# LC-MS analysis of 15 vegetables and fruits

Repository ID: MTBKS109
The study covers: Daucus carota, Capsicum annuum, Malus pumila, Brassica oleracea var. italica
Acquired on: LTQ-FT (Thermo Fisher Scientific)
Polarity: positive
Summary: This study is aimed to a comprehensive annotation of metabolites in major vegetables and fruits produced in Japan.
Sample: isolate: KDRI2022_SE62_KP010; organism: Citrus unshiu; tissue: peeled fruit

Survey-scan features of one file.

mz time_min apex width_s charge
482.405 100.20 1.5e4 14 -
673.221 100.25 9.5e4 23 -
424.365 100.25 3.8e4 12 -
542.314 100.29 3.2e4 17 -
414.233 100.29 2.0e4 62 -
672.386 100.29 1.2e4 15 -
878.640 100.29 1.2e4 23 -
328.285 100.35 9.3e4 59 1
345.281 100.35 5.3e4 38 -
249.206 100.35 4.4e4 98 -
834.616 100.35 4.0e4 18 -
952.847 100.35 4.0e4 32 -
645.582 100.35 3.3e4 18 -
959.684 100.40 4.0e4 34 -
847.074 100.40 2.4e4 32 -
394.245 100.40 2.1e4 28 -
615.793 100.45 4.2e4 114 -
658.515 100.49 4.5e4 39 -
522.289 100.49 2.4e4 23 -
954.858 100.49 2.2e4 26 -
424.251 100.49 1.7e4 21 -
843.096 100.55 6.3e4 41 -
410.239 100.55 3.2e4 74 -
751.763 100.55 3.1e4 24 -
602.338 100.55 2.3e4 37 -
398.242 100.55 1.9e4 35 -
380.225 100.55 1.7e4 28 -
344.315 100.59 3.7e4 13 -
846.074 100.59 3.0e4 58 -
758.560 100.59 2.6e4 48 -
584.326 100.59 1.9e4 21 -
614.485 100.64 7.5e4 26 -
568.333 100.64 2.8e4 41 -
408.224 100.64 2.4e4 53 -
544.297 100.64 2.1e4 38 -
492.300 100.64 2.0e4 28 -
673.222 100.70 9.6e4 20 -
674.484 100.70 5.0e4 165 -
670.711 100.70 3.4e4 93 -
598.352 100.70 2.4e4 66 -
571.464 100.77 3.4e4 26 -
702.540 100.77 3.0e4 67 -
482.262 100.77 1.9e4 24 -
468.278 100.82 2.7e4 49 -
591.386 100.82 2.6e4 17 -
524.304 100.82 2.5e4 115 -
336.325 100.87 2.4e4 17 -
508.307 100.87 1.9e4 26 -
526.431 101.04 8.9e4 53 1
528.300 101.04 3.6e4 220 -
547.359 101.04 3.1e4 53 -
839.170 101.04 3.0e4 28 -
472.275 101.04 2.4e4 78 -
438.270 101.04 1.9e4 38 -
450.272 101.04 1.9e4 61 -
677.021 101.09 1.1e5 237 -
612.646 101.16 7.0e4 126 -
846.062 101.16 3.1e4 42 1
522.287 101.16 2.3e4 25 -
436.255 101.16 1.9e4 56 -
675.750 101.23 1.1e5 105 -
967.413 101.23 4.3e4 86 -
494.298 101.23 2.6e4 34 -
1287.204 101.23 1.7e4 46 -
750.204 101.29 7.2e4 126 -
466.265 101.29 3.2e4 109 -
426.233 101.29 2.8e4 91 -
570.459 101.34 9.0e4 52 -
964.828 101.34 5.3e4 53 -
484.275 101.34 3.7e4 105 -
558.307 101.34 2.4e4 42 -
657.571 101.34 1.9e4 52 -
586.358 101.34 1.4e4 22 -
663.457 101.40 2.5e4 40 -
676.376 101.40 1.9e4 29 -
846.075 101.45 3.2e4 31 -
336.326 101.51 7.8e4 22 -
512.295 101.51 2.6e4 39 -
847.075 101.57 2.9e4 39 -
480.274 101.57 2.6e4 46 -
540.301 101.57 2.3e4 35 -
239.212 101.57 2.0e4 93 -
510.291 101.64 2.7e4 235 -
468.273 101.64 2.2e4 26 -
398.238 101.70 2.4e4 35 -
1288.166 101.70 1.9e4 25 -
482.405 101.75 9.4e4 27 -
592.548 101.75 6.5e4 21 1
454.265 101.75 3.1e4 117 -
470.262 101.79 3.0e4 186 -
745.551 101.79 2.2e4 27 -
999.286 101.79 1.6e4 31 -
424.257 101.79 1.3e4 42 -
962.244 101.83 5.6e4 82 -
657.564 101.83 2.3e4 44 -
938.877 101.87 4.4e4 50 -
392.229 101.87 1.8e4 50 -
438.379 101.91 6.9e4 21 -
300.290 101.91 2.2e4 12 -
408.223 101.91 1.6e4 31 -
